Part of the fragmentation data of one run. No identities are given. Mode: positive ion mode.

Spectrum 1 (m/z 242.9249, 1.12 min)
86.993  6; 95.912  9; 105.016  5; 106.951  100; 108.962  25; 117.991  15; 126.977  19; 127.971  10; 128.013  5; 136.969  12; 145.986  11; 156.963  11; 162.992  11; 182.966  11; 183.964  10; 184.954  9; 200.973  18; 201.975  16; 218.980  39; 220.990  7

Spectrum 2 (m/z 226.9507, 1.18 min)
46.986  7; 51.953  4; 86.017  11; 90.976  100; 100.113  6; 140.968  8; 158.963  22

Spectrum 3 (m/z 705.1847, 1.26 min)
90.977  5; 120.969  5; 158.963  6; 176.911  5; 196.981  9; 211.023  5; 212.957  5; 223.002  5; 226.953  9; 226.972  5; 231.982  5; 258.896  12; 282.000  5; 285.023  6; 297.973  7; 318.884  5; 332.929  5; 360.016  5; 373.893  6; 409.965  5; 438.890  5; 458.995  5; 543.134  42; 569.883  6; 570.977  5; 638.032  5; 682.544  5; 705.186  100

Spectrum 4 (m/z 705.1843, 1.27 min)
122.923  40; 124.921  9; 136.939  5; 158.964  7; 196.982  13; 198.998  7; 201.020  6; 212.956  17; 258.050  6; 267.033  10; 289.026  7; 297.055  6; 297.970  5; 403.062  8; 430.920  11; 432.900  7; 502.927  6; 503.902  7; 523.867  5; 543.128  27; 543.192  6; 544.142  9; 545.139  7; 572.000  6; 601.869  5; 618.069  6; 661.087  7; 705.189  100

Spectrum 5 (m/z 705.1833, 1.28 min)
106.950  6; 120.967  6; 122.926  22; 142.952  5; 180.989  5; 193.001  6; 198.976  5; 226.954  11; 234.941  10; 236.953  8; 267.047  9; 289.022  23; 297.966  6; 302.904  8; 318.078  6; 354.941  6; 369.026  6; 384.936  6; 425.044  6; 543.139  24; 544.129  7; 549.139  7; 549.909  6; 552.890  6; 567.111  5; 569.037  10; 623.019  6; 705.187  100

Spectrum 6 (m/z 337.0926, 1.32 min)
98.057  17; 106.009  48; 111.003  21; 141.037  50; 143.017  35; 143.036  22; 149.030  37; 174.972  30; 175.044  21; 181.006  100; 198.989  23; 200.972  26; 202.990  16; 210.995  24; 217.056  19; 219.034  23; 230.024  19; 245.049  33; 277.001  22; 278.963  23; 290.109  21; 296.989  32; 322.300  31; 335.089  23

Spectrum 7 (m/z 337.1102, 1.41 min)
96.987  7; 99.932  5; 101.008  6; 110.073  6; 111.006  5; 123.007  12; 126.988  4; 127.033  5; 139.002  6; 155.021  5; 159.012  4; 163.017  4; 163.061  5; 171.020  5; 173.031  9; 174.031  5; 199.069  8; 201.982  6; 217.018  7; 218.025  5; 221.022  5; 229.020  7; 231.036  4; 231.909  5; 235.038  6; 261.039  5; 261.976  7; 337.111  100

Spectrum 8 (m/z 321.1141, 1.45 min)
98.916  7; 115.955  10; 125.017  6; 141.015  7; 155.016  8; 159.027  8; 160.096  17; 160.972  8; 161.100  11; 177.026  9; 184.048  6; 185.036  10; 186.079  7; 209.057  8; 245.050  6; 261.017  4; 264.077  10; 303.999  7; 305.077  7; 321.115  100

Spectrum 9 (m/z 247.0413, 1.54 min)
70.065  9; 86.075  9; 98.984  10; 113.022  7; 113.036  6; 119.020  5; 119.048  7; 120.984  5; 138.052  6; 140.032  4; 146.057  6; 157.011  7; 173.965  6; 174.039  5; 193.926  4; 228.014  7; 229.029  34; 229.063  6; 247.041  100

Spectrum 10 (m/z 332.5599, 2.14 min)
81.056  11; 97.030  14; 107.046  11; 119.034  12; 123.055  39; 124.075  26; 136.061  100; 141.017  9; 152.068  8; 155.014  5; 167.080  12; 170.083  8; 181.003  7; 192.070  7; 203.046  7; 314.119  6

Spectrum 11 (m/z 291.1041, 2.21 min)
55.054  11; 55.933  15; 58.066  14; 69.034  7; 72.937  5; 81.032  7; 84.041  9; 89.038  10; 97.042  8; 101.024  7; 101.976  6; 103.054  9; 109.012  5; 109.946  10; 126.980  11; 130.085  9; 138.021  5; 148.073  7; 155.999  6; 167.972  5; 233.011  10; 244.121  4; 261.081  6; 271.146  6; 278.947  9; 289.104  6; 291.106  100

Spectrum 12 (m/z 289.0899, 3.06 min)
69.034  10; 73.030  11; 127.038  100; 128.043  23; 129.102  11; 139.048  10; 140.040  8; 141.071  9; 153.063  6; 186.879  5; 187.050  10; 205.044  8

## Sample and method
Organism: Nepenthes x ventrata
Instrument: Bruker Daltonics maXis series
Material: leaf blade
Time: 72 h
Method: concentrated injection, positive mode
Extract: polar (methanol buffer)
Treatment: untreated (no prey)
Study: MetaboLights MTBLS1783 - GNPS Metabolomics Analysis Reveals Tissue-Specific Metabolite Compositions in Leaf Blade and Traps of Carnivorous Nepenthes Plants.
